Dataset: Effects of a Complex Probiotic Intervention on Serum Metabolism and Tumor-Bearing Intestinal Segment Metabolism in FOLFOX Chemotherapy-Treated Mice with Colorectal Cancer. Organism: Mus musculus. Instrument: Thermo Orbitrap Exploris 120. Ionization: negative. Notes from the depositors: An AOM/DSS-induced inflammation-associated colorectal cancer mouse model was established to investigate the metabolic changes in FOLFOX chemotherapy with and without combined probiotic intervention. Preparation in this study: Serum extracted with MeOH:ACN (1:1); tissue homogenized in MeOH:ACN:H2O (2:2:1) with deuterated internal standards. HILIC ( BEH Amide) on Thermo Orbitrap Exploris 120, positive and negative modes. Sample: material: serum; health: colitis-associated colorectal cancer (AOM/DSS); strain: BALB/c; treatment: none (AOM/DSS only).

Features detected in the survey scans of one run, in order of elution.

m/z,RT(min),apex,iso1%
574.344,1.80,3.0e5,-
630.251,1.80,3.0e5,-
654.228,1.80,2.8e5,-
669.446,1.80,2.6e5,-
701.558,1.80,2.4e5,-
803.588,1.80,2.3e5,-
1122.633,1.80,2.2e5,-
144.045,1.80,1.9e5,-
154.036,1.80,1.8e5,-
215.023,1.80,1.8e5,-
334.160,1.80,1.7e5,-
473.144,1.80,1.5e5,-
492.344,1.81,1.4e6,28
666.469,1.81,1.4e6,37
457.234,1.81,1.3e6,24
642.426,1.81,1.3e6,33
1101.653,1.81,1.1e6,74
115.040,1.81,1.1e6,-
528.308,1.81,1.1e6,-
146.965,1.81,9.5e5,-
616.292,1.81,8.9e5,-
193.050,1.81,6.8e5,-
542.323,1.81,6.4e5,-
614.275,1.81,5.6e5,-
618.289,1.81,4.8e5,36
119.016,1.81,4.6e5,-
1126.653,1.81,4.2e5,-
132.867,1.81,4.1e5,-
634.263,1.81,3.8e5,-
624.386,1.81,2.8e5,-
643.309,1.81,2.5e5,-
663.278,1.81,2.4e5,-
536.386,1.81,2.4e5,-
298.183,1.81,2.3e5,-
659.282,1.81,2.1e5,-
901.543,1.81,1.9e5,-
197.807,1.81,1.7e5,-
257.238,1.81,1.7e5,-
254.062,1.81,1.6e5,-
863.636,1.81,1.4e5,-
